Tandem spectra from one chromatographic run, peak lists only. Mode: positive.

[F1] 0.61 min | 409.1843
105.8507 2%; 135.1169 2%; 199.1664 1%; 208.9873 1%; 210.9206 1%; 212.9749 1%; 227.0828 1%; 275.9593 1%; 339.2192 4%; 341.1208 1%; 341.2286 1%; 345.0854 2%; 349.1862 11%; 350.1806 3%; 369.0295 1%; 386.1142 1%; 405.2025 1%; 407.1329 4%; 407.1899 100%; 407.2600 2%; 407.3013 1%; 409.1830 65%

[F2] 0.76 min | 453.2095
160.9890 1%; 267.0556 1%; 297.9866 1%; 384.4051 1%; 386.0364 1%; 393.2094 8%; 394.2072 3%; 450.4591 1%; 451.2135 99%; 453.2113 100%

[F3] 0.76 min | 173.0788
84.9595 14%; 85.9448 5%; 113.0691 3%; 113.0993 2%; 120.9812 5%; 126.9912 5%; 130.9592 3%; 131.9336 6%; 132.9568 5%; 143.9984 16%; 148.9738 3%; 150.0143 27%; 150.0399 10%; 155.1439 3%; 162.0052 4%; 169.9513 5%; 173.0778 100%

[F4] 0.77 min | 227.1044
106.0658 4%; 113.9672 5%; 114.9536 5%; 116.9726 4%; 119.0045 5%; 126.0456 5%; 126.9690 4%; 139.0461 6%; 145.0129 10%; 155.0559 5%; 161.0652 7%; 161.9451 5%; 163.0262 10%; 181.0376 15%; 181.9542 5%; 191.1054 5%; 202.9667 4%; 205.0854 5%; 207.0519 10%; 223.0464 4%; 225.0583 6%; 227.1071 100%

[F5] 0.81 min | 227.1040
102.9507 5%; 113.9605 6%; 117.9777 4%; 120.9519 5%; 128.9399 8%; 137.0108 4%; 139.0512 11%; 143.9596 4%; 145.0123 4%; 148.0594 5%; 152.9875 5%; 158.9807 4%; 161.0629 11%; 163.0282 10%; 181.0403 6%; 181.9525 4%; 184.9661 4%; 202.9832 5%; 205.0985 6%; 207.0560 6%; 225.0726 6%; 227.1034 100%

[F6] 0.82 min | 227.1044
112.0485 6%; 118.9780 6%; 119.0021 5%; 128.9630 4%; 137.1125 6%; 139.1130 5%; 145.0607 6%; 152.0622 9%; 161.9711 4%; 163.0249 6%; 167.1105 8%; 181.0409 14%; 183.0774 6%; 185.9825 5%; 187.9357 4%; 197.0002 4%; 205.0919 15%; 206.0847 6%; 207.0556 18%; 223.0310 7%; 225.0687 5%; 227.1040 100%

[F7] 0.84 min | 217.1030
84.9584 21%; 96.9379 12%; 115.0561 8%; 116.9869 12%; 144.0759 3%; 160.9233 7%; 163.1144 8%; 174.9815 8%; 179.0506 18%; 188.9237 9%; 192.0120 10%; 193.9509 12%; 194.9520 14%; 217.1020 100%

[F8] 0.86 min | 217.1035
84.9576 15%; 97.0657 5%; 101.0543 9%; 104.0327 10%; 129.0502 7%; 141.0246 6%; 143.9999 6%; 144.0791 4%; 145.0572 8%; 149.0086 3%; 155.1449 8%; 173.1043 3%; 190.9595 5%; 194.9935 6%; 207.0555 21%; 215.0859 3%; 217.1037 100%

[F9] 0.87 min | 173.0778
84.9592 64%; 102.9701 9%; 104.0079 11%; 113.0324 14%; 120.9829 11%; 125.9857 9%; 128.1029 14%; 130.9993 11%; 143.9957 14%; 146.0632 10%; 148.9714 4%; 149.9607 10%; 167.9465 9%; 173.0782 100%

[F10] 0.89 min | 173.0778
84.9602 19%; 85.9645 6%; 90.9004 4%; 102.9683 16%; 109.1018 7%; 120.9778 12%; 122.0254 7%; 123.0150 6%; 132.0974 8%; 137.9627 6%; 143.9952 5%; 148.9814 5%; 150.0136 8%; 154.9691 7%; 155.9755 12%; 162.0058 13%; 166.9804 6%; 173.0780 100%

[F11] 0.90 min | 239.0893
80.9473 7%; 85.0997 10%; 89.0617 6%; 105.0344 7%; 109.1013 8%; 113.9665 7%; 133.0860 7%; 153.9890 7%; 170.9273 6%; 178.9778 8%; 193.0498 9%; 196.9153 5%; 210.1106 8%; 214.9350 8%; 215.9474 9%; 227.9664 8%; 239.0893 100%

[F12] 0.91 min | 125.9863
84.9578 100%; 102.9715 11%

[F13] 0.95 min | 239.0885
84.0445 8%; 89.0569 5%; 97.9909 8%; 99.0424 6%; 129.9778 8%; 141.9557 8%; 183.0357 8%; 183.1055 7%; 186.9410 5%; 187.0142 12%; 192.0353 5%; 204.9438 5%; 219.0938 6%; 221.0426 7%; 221.1398 10%; 235.1434 9%; 239.0911 100%

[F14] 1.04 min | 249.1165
84.9597 9%; 99.0424 4%; 121.0089 7%; 139.0497 9%; 139.1163 7%; 145.0176 6%; 149.0560 7%; 151.1135 7%; 163.0278 23%; 164.0294 6%; 167.0163 5%; 181.0353 5%; 189.0483 6%; 201.9254 5%; 206.0505 6%; 206.0919 8%; 207.0601 7%; 208.0541 9%; 225.9784 9%; 227.1037 9%; 231.0569 7%; 249.1180 100%

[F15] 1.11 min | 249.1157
99.0467 10%; 100.9901 7%; 106.0276 15%; 130.0631 11%; 161.1064 12%; 163.0283 12%; 168.9275 12%; 181.0355 8%; 203.0622 8%; 203.2226 10%; 205.1013 6%; 206.1025 13%; 206.7972 6%; 207.0580 5%; 208.1229 5%; 216.0256 5%; 219.9545 10%; 225.0673 14%; 231.0556 10%; 233.0722 24%; 249.1195 100%

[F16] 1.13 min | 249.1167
84.9613 7%; 118.9989 7%; 133.0567 8%; 152.0521 10%; 163.0282 10%; 164.9522 8%; 181.0391 9%; 183.0751 9%; 185.0571 6%; 202.0951 7%; 207.0490 18%; 219.0497 11%; 227.1051 9%; 233.0647 14%; 241.0352 7%; 249.1168 100%

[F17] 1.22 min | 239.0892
89.0637 12%; 90.9728 2%; 105.0689 4%; 164.9907 7%; 186.9568 3%; 195.0293 6%; 201.9282 6%; 204.9484 3%; 216.0429 8%; 231.0218 4%; 239.0897 100%

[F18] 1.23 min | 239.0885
89.0584 19%; 90.9488 8%; 97.9702 8%; 169.0889 10%; 178.9098 6%; 192.0630 10%; 192.9826 6%; 193.0193 6%; 195.0281 6%; 198.0225 8%; 205.9674 11%; 214.9194 9%; 216.0329 15%; 231.0152 4%; 232.9289 3%; 233.9314 5%; 239.0886 100%

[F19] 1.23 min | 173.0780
84.9615 27%; 85.0654 8%; 87.0450 15%; 95.0860 12%; 97.0621 7%; 120.9839 9%; 122.9751 10%; 125.0018 7%; 125.9627 10%; 129.0605 7%; 138.9885 11%; 142.9884 8%; 143.0428 7%; 143.9712 6%; 143.9993 7%; 150.0114 10%; 150.9715 9%; 173.0755 100%

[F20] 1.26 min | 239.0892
89.0634 9%; 109.0474 6%; 121.0661 15%; 138.0722 7%; 144.0766 7%; 162.9066 7%; 187.9361 6%; 188.9220 9%; 193.0164 8%; 211.1429 5%; 213.0927 6%; 216.0305 14%; 218.0981 7%; 234.0386 14%; 239.0880 100%

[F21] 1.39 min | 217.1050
84.9606 8%; 108.9594 13%; 111.0459 4%; 131.9769 14%; 170.1581 7%; 176.9302 14%; 185.0073 14%; 193.9428 7%; 193.9977 11%; 194.9415 9%; 217.1026 100%

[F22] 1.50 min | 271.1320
81.0701 16%; 109.0988 7%; 113.0648 9%; 116.0714 5%; 118.9988 5%; 161.0632 8%; 171.0611 5%; 198.0934 4%; 205.1597 7%; 207.0546 9%; 230.1498 6%; 233.0302 5%; 233.0687 6%; 241.0368 7%; 247.0377 13%; 248.0318 6%; 251.0774 21%; 252.1146 7%; 265.0421 7%; 269.0512 6%; 269.2115 5%; 271.1320 100%

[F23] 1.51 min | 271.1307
88.0747 4%; 88.9517 7%; 90.0526 7%; 130.9817 7%; 137.0124 6%; 175.1405 6%; 178.9816 6%; 180.9907 6%; 181.0402 6%; 183.1456 5%; 196.0864 6%; 205.1229 6%; 208.0575 4%; 209.0967 5%; 211.0885 7%; 212.1882 6%; 230.2532 5%; 247.0236 10%; 253.1325 6%; 264.8613 5%; 265.0384 11%; 271.1296 100%

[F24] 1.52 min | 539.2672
149.1022 10%; 199.1358 4%; 225.0592 6%; 226.8987 7%; 254.0473 6%; 279.1219 6%; 327.7265 5%; 354.8752 5%; 371.8798 6%; 376.8711 7%; 394.8086 6%; 435.9940 4%; 446.8617 7%; 452.0822 5%; 481.2620 30%; 482.2474 4%; 507.4970 7%; 509.9931 6%; 524.2792 4%; 537.2557 8%; 537.3042 4%; 539.2680 100%

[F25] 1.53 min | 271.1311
79.0556 11%; 95.0833 14%; 109.1029 10%; 115.9787 8%; 120.0883 9%; 138.0926 10%; 139.0387 10%; 163.0623 9%; 174.0216 10%; 182.0449 15%; 196.0850 12%; 202.1069 9%; 207.0202 13%; 207.0549 35%; 225.0646 8%; 226.2223 12%; 227.0688 10%; 247.0314 8%; 249.1029 10%; 251.0793 19%; 269.1745 14%; 271.1290 100%

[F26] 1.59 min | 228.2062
74.9515 5%; 107.9506 14%; 114.9690 18%; 115.9799 11%; 118.9423 14%; 121.1013 21%; 123.0999 16%; 135.9434 12%; 149.0942 8%; 150.9131 11%; 153.9542 7%; 159.9717 7%; 163.1191 12%; 167.0693 100%; 173.0338 11%; 181.9500 19%; 186.9535 18%; 204.9647 22%; 211.1115 9%

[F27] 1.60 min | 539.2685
90.0619 2%; 183.0817 2%; 219.0603 2%; 250.8624 2%; 258.0088 2%; 275.2757 2%; 303.2970 2%; 331.1813 3%; 345.1198 2%; 372.0353 2%; 380.7724 3%; 389.3589 2%; 448.2879 2%; 451.2248 3%; 457.9008 2%; 481.2599 12%; 482.2686 4%; 483.2777 2%; 498.4886 2%; 511.3293 2%; 523.3118 2%; 539.2656 100%

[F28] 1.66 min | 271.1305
81.0705 4%; 88.0748 10%; 107.0862 4%; 121.0054 3%; 124.9914 6%; 136.0565 3%; 139.0536 7%; 140.9939 5%; 145.0152 4%; 161.0610 9%; 163.0258 16%; 174.0708 9%; 178.0519 4%; 181.0404 7%; 205.0901 6%; 207.0524 18%; 208.0551 7%; 233.0692 12%; 251.0781 11%; 252.0810 4%; 252.1196 4%; 271.1317 100%

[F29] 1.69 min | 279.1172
86.0599 22%; 89.0603 78%; 104.9949 34%; 107.0878 24%; 134.9751 36%; 146.0375 24%; 147.0386 46%; 148.0356 25%; 160.0490 61%; 169.9359 39%; 182.0626 59%; 183.0776 23%; 203.9393 25%; 204.0636 49%; 205.0148 32%; 227.1032 29%; 233.0473 23%; 234.0869 23%; 235.0937 41%; 248.0335 32%; 257.1068 73%; 279.1165 100%

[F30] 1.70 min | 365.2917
116.9708 4%; 141.0681 4%; 152.0699 5%; 155.9587 4%; 156.1383 61%; 162.0915 5%; 170.1165 4%; 183.1489 100%; 184.1534 11%; 199.9763 3%; 260.9359 4%; 266.9127 5%; 277.0948 4%; 284.2630 3%; 286.9685 3%; 289.1039 3%; 305.8937 4%; 311.1308 5%; 319.1424 3%; 321.0603 3%; 340.8981 4%; 342.1238 4%

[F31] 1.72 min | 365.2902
85.0624 4%; 135.0297 4%; 145.0985 5%; 150.0876 5%; 156.1376 76%; 157.1396 12%; 165.0986 4%; 182.9465 5%; 183.1488 100%; 184.1539 16%; 189.0044 4%; 207.1703 4%; 208.9871 4%; 228.1673 4%; 233.0259 5%; 241.9521 4%; 244.8540 4%; 251.1127 4%; 272.1355 6%; 273.1237 6%; 355.2149 4%; 358.2528 5%

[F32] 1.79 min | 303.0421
115.9568 19%; 145.0680 20%; 152.9621 28%; 160.0450 17%; 166.9763 45%; 178.0972 19%; 182.0589 28%; 184.9888 38%; 194.9998 27%; 208.0637 23%; 208.9907 43%; 211.0043 21%; 223.0358 20%; 231.0297 17%; 236.0942 18%; 239.0025 64%; 247.0788 20%; 257.0094 100%; 275.0207 26%; 280.0280 77%; 301.1412 22%; 303.0380 18%

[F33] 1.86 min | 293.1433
85.0643 15%; 148.0522 15%; 152.0683 12%; 160.0631 13%; 163.0370 14%; 181.0362 37%; 198.0135 13%; 205.0890 13%; 207.0616 35%; 221.9796 11%; 225.0679 13%; 226.0637 12%; 237.1158 16%; 241.0352 53%; 251.0775 19%; 252.0277 13%; 258.1611 13%; 259.0428 30%; 263.9067 13%; 269.0356 22%; 271.1066 12%; 293.1451 100%

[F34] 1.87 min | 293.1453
105.0441 7%; 132.0576 7%; 133.0880 16%; 134.1027 7%; 148.0322 7%; 174.0697 7%; 180.0994 7%; 182.0539 7%; 183.0787 7%; 205.0194 11%; 207.0534 19%; 212.0395 7%; 223.0257 20%; 241.0386 45%; 242.0385 7%; 247.1418 9%; 251.0775 13%; 253.1404 9%; 259.0518 13%; 269.0329 9%; 272.7992 7%; 293.1434 100%

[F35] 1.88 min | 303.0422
93.0698 16%; 134.9598 18%; 141.0262 17%; 147.0396 21%; 160.0421 16%; 164.9794 28%; 166.9779 100%; 178.9770 20%; 184.0787 17%; 184.9893 36%; 193.0175 17%; 195.0090 35%; 197.9796 18%; 204.0710 24%; 207.9775 18%; 208.9885 19%; 226.0858 22%; 257.0135 38%; 277.0234 16%; 280.0241 43%; 281.0302 17%; 293.0652 21%

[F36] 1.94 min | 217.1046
97.1003 8%; 121.1020 14%; 144.0846 9%; 167.0541 9%; 173.0969 12%; 217.1032 100%

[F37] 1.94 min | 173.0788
84.9613 26%; 97.9896 13%; 126.9994 10%; 131.9277 7%; 132.0024 11%; 136.0742 10%; 142.9657 11%; 148.9748 10%; 149.9390 4%; 150.0119 10%; 150.0669 4%; 173.0792 100%

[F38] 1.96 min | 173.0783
84.9526 11%; 102.9473 5%; 103.9652 4%; 143.9963 15%; 145.0750 29%; 149.9387 31%; 150.0115 21%; 154.9389 4%; 173.0784 100%

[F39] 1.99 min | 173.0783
103.9456 8%; 125.9616 7%; 131.0147 9%; 148.9779 14%; 149.9741 5%; 150.0133 22%; 153.9629 10%; 154.9623 3%; 155.9733 7%; 167.9478 9%; 173.0775 100%

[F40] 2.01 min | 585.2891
160.9862 2%; 200.1285 1%; 284.9704 1%; 300.8006 2%; 314.8373 2%; 349.1821 2%; 363.1617 2%; 380.8805 2%; 407.1920 1%; 468.9869 2%; 490.9025 2%; 496.5425 2%; 520.8110 2%; 524.9817 2%; 525.2896 18%; 526.3087 3%; 532.3200 2%; 565.3187 1%; 567.6085 2%; 583.1901 2%; 583.2933 100%; 585.2883 95%

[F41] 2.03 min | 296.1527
80.0582 16%; 81.0759 20%; 89.0594 16%; 129.0511 13%; 133.0833 14%; 150.9667 14%; 159.0147 13%; 171.1130 14%; 175.0145 18%; 196.9906 12%; 211.0376 13%; 217.0053 16%; 237.9760 15%; 239.1736 14%; 241.8800 14%; 251.0969 21%; 259.0872 14%; 271.1570 16%; 278.7661 14%; 279.0933 14%; 294.1449 61%; 296.1550 100%

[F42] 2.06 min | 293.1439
102.0695 3%; 151.0907 3%; 161.0666 3%; 174.0743 6%; 175.0576 5%; 177.1105 3%; 181.0395 4%; 183.0810 3%; 189.0446 7%; 191.2318 4%; 196.0867 4%; 207.0488 8%; 221.9611 3%; 227.1039 3%; 233.0683 4%; 251.0822 16%; 271.1304 8%; 272.0256 4%; 277.1001 7%; 281.9870 5%; 285.1763 4%; 293.1455 100%

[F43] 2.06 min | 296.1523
119.0050 12%; 121.0280 10%; 133.0861 27%; 163.0646 9%; 178.9132 9%; 198.0806 14%; 206.1403 14%; 207.0527 12%; 208.0767 17%; 213.2043 13%; 225.0631 19%; 238.9973 12%; 239.2441 15%; 239.8870 17%; 251.0818 14%; 270.8102 10%; 273.1375 11%; 275.0587 15%; 280.1149 11%; 293.9378 11%; 294.1459 74%; 296.1516 100%

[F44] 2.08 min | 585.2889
171.1045 2%; 248.9717 1%; 275.1137 2%; 325.8658 2%; 345.1474 1%; 358.1835 1%; 431.2116 1%; 431.7474 2%; 467.7432 3%; 475.4932 2%; 482.6979 2%; 485.1592 1%; 523.5670 2%; 525.2885 16%; 526.2951 6%; 538.1537 1%; 538.3859 1%; 563.0328 2%; 573.4119 1%; 582.2427 2%; 583.2955 100%; 585.2915 71%

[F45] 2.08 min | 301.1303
84.9512 36%; 90.9961 33%; 111.0819 27%; 125.0227 27%; 147.0380 100%; 160.0463 37%; 168.1450 30%; 176.0721 40%; 176.9906 33%; 178.9973 63%; 181.0418 28%; 183.0539 35%; 193.1415 32%; 204.0766 39%; 208.1792 26%; 226.0860 29%; 247.1034 30%; 249.1060 30%; 262.1201 27%; 264.0561 29%; 286.9516 26%; 290.1051 25%

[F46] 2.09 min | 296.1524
89.0594 18%; 108.0798 7%; 113.0585 15%; 120.0351 14%; 124.0854 15%; 127.1138 10%; 131.0648 9%; 133.0849 28%; 142.9387 9%; 154.0804 16%; 177.1117 13%; 193.0659 15%; 211.0414 10%; 226.0676 8%; 239.0546 13%; 249.0021 11%; 253.0884 10%; 269.8510 8%; 277.1008 9%; 293.1432 10%; 294.1471 61%; 296.1520 100%

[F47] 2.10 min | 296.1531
89.0616 13%; 118.0649 9%; 122.0576 14%; 133.0930 18%; 142.0517 11%; 146.0896 12%; 155.0167 10%; 169.0480 16%; 181.0375 12%; 205.0211 13%; 205.1267 10%; 207.1112 9%; 239.2292 9%; 252.0755 12%; 255.0665 10%; 256.9890 11%; 268.0797 14%; 270.9783 12%; 271.8679 11%; 272.1985 16%; 294.1443 43%; 296.1523 100%

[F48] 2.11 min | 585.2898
90.0518 1%; 91.0560 1%; 109.0988 1%; 113.1006 1%; 208.8566 1%; 223.0456 1%; 271.1572 1%; 300.1112 1%; 312.8904 1%; 349.1908 1%; 371.0528 1%; 376.1769 1%; 392.7643 2%; 400.8509 2%; 449.3002 1%; 525.2880 21%; 526.2874 3%; 583.2907 100%; 585.2895 43%

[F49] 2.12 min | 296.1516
80.0566 30%; 89.0590 72%; 124.0849 46%; 133.0843 31%; 139.1085 22%; 159.9734 22%; 177.0839 25%; 178.1161 27%; 182.0882 24%; 191.1054 23%; 213.0251 18%; 217.0387 18%; 227.0646 32%; 250.9392 18%; 253.8780 18%; 256.0591 19%; 264.0756 31%; 268.0764 26%; 272.0193 21%; 274.0694 26%; 294.1478 100%; 296.1546 92%

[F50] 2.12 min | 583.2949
188.9595 2%; 209.0983 2%; 235.1243 2%; 259.0147 1%; 260.0382 2%; 269.0761 2%; 286.8688 2%; 296.9279 2%; 319.1439 2%; 329.1868 2%; 340.3931 2%; 397.3819 2%; 424.2547 2%; 429.2340 2%; 509.2495 2%; 525.2903 25%; 525.6392 2%; 525.7128 2%; 526.2863 6%; 544.7806 4%; 546.2084 2%; 583.2945 100%

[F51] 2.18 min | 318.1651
89.0585 14%; 122.0977 8%; 124.0819 6%; 136.9532 5%; 139.0889 7%; 144.0529 8%; 144.0744 5%; 171.9574 7%; 179.0582 9%; 185.1343 8%; 187.1036 9%; 196.8788 6%; 229.8789 7%; 234.9686 7%; 240.0999 6%; 243.1747 8%; 258.9513 5%; 267.0436 7%; 271.8919 4%; 273.0843 6%; 283.9831 7%; 318.1659 100%

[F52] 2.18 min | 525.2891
109.0962 3%; 134.0874 4%; 143.0030 3%; 149.0430 3%; 182.9027 3%; 210.9569 3%; 220.1201 3%; 227.0339 3%; 243.9387 4%; 249.1128 2%; 259.1154 4%; 279.0865 2%; 285.1262 4%; 399.1183 3%; 431.3486 3%; 437.7873 3%; 447.7719 3%; 457.8011 3%; 523.2184 4%; 523.2720 27%; 523.3386 3%; 525.2877 100%

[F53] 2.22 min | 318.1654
80.0553 7%; 87.0440 8%; 102.0688 4%; 119.0838 3%; 131.0729 5%; 133.0847 23%; 151.1016 4%; 155.0992 5%; 168.0014 3%; 174.0920 4%; 177.1156 9%; 178.1164 4%; 183.1748 3%; 196.8268 4%; 211.0427 5%; 227.1911 5%; 283.1703 6%; 294.1478 5%; 295.0951 4%; 296.1933 4%; 299.1035 4%; 318.1647 100%

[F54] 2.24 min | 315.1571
89.0583 15%; 90.0602 6%; 131.0675 6%; 133.0851 7%; 145.0753 7%; 148.0562 6%; 148.0856 6%; 161.0540 6%; 163.0259 8%; 166.0791 7%; 174.0754 13%; 181.0419 15%; 183.0769 6%; 207.0547 17%; 211.0408 6%; 212.0749 5%; 225.0652 5%; 241.1173 6%; 251.0782 9%; 278.8915 7%; 313.1327 7%; 315.1558 100%

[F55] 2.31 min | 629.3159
190.8932 1%; 275.1039 1%; 495.2395 1%; 569.3173 18%; 570.3161 5%; 571.3212 1%; 627.3183 100%; 629.3159 86%

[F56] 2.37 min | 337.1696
89.0589 18%; 103.0401 2%; 133.0849 11%; 144.0768 11%; 145.0154 2%; 161.0639 2%; 163.0274 7%; 166.0899 6%; 174.0711 2%; 177.1112 5%; 181.0340 3%; 183.0753 2%; 188.1032 5%; 207.0554 4%; 221.1276 2%; 225.0634 2%; 227.1030 3%; 251.0779 7%; 277.0942 3%; 283.1754 3%; 321.1187 2%; 337.1696 100%

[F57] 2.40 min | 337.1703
89.0598 31%; 100.9906 3%; 103.0425 3%; 133.0865 23%; 144.0757 5%; 161.0641 6%; 163.0262 4%; 166.0901 9%; 174.0735 3%; 175.0967 4%; 177.1144 6%; 181.0450 4%; 188.1004 6%; 196.0869 7%; 205.0910 3%; 207.0522 13%; 233.0726 3%; 240.1076 3%; 251.0784 12%; 277.0949 9%; 283.1767 4%; 337.1699 100%

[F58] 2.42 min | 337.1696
80.0523 6%; 87.0442 9%; 89.0602 26%; 90.0616 5%; 133.0873 23%; 144.0751 5%; 161.0648 5%; 163.0282 12%; 166.0924 7%; 174.0723 6%; 177.1096 16%; 181.0374 8%; 183.0814 10%; 205.0919 5%; 207.0554 10%; 225.0590 4%; 233.0772 6%; 251.0790 8%; 252.0817 4%; 277.0952 11%; 283.1808 13%; 337.1695 100%

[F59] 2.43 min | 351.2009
80.0548 3%; 87.0450 4%; 89.0595 100%; 90.0609 6%; 102.0650 4%; 107.0694 5%; 124.0809 3%; 133.0863 48%; 144.0771 31%; 166.0905 22%; 175.0955 3%; 177.1118 34%; 178.1105 4%; 188.0989 7%; 217.0997 2%; 221.1379 7%; 222.1423 3%; 239.1488 4%; 283.1759 10%; 309.1988 3%; 349.1830 6%; 351.1994 3%

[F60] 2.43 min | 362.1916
80.0542 1%; 87.0414 1%; 89.0599 12%; 90.0607 1%; 120.0504 1%; 124.0799 1%; 133.0863 7%; 134.0872 1%; 144.0785 2%; 146.0938 2%; 155.0977 1%; 163.0283 1%; 166.0897 3%; 177.1123 4%; 189.1062 1%; 207.0523 1%; 210.1154 1%; 221.1396 1%; 251.0788 1%; 359.6849 5%; 360.1873 3%; 362.1919 100%

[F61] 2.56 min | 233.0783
81.0696 2%; 95.0820 3%; 97.0620 3%; 97.0969 4%; 104.0592 3%; 107.0553 1%; 109.0994 2%; 117.0718 2%; 123.0778 2%; 135.0681 2%; 154.9862 2%; 162.0914 2%; 173.1228 3%; 186.1839 8%; 187.0782 2%; 189.1114 2%; 214.1536 2%; 215.0732 2%; 215.1258 12%; 224.1391 3%; 233.0789 100%

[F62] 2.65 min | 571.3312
87.0447 15%; 89.0594 100%; 107.0689 11%; 117.0903 9%; 131.0708 11%; 133.0845 79%; 134.0900 12%; 144.0778 44%; 155.0996 19%; 166.0893 27%; 168.1067 9%; 177.1118 44%; 188.1020 32%; 199.1240 7%; 201.1113 10%; 210.1197 15%; 221.1397 18%; 239.1530 11%; 283.1747 9%; 568.2989 12%; 568.7851 7%; 569.3106 41%

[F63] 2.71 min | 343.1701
89.0583 8%; 109.0989 7%; 144.0818 5%; 155.0610 5%; 194.0723 5%; 201.0528 5%; 203.0702 8%; 225.1217 6%; 226.0907 5%; 227.1987 5%; 253.1058 7%; 254.0320 6%; 281.1314 7%; 283.2621 6%; 291.1005 5%; 291.1966 5%; 291.8214 6%; 299.1134 5%; 323.1591 6%; 332.1887 6%; 341.1564 27%; 343.1705 100%

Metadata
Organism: Homo sapiens
Acquired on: maXis
Preparation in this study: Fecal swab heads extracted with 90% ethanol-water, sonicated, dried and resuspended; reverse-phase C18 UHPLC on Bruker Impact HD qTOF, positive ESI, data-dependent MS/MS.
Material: feces (swab extract)
Extract: 90% ethanol-water
Dataset: AMG Veg 500 09222016
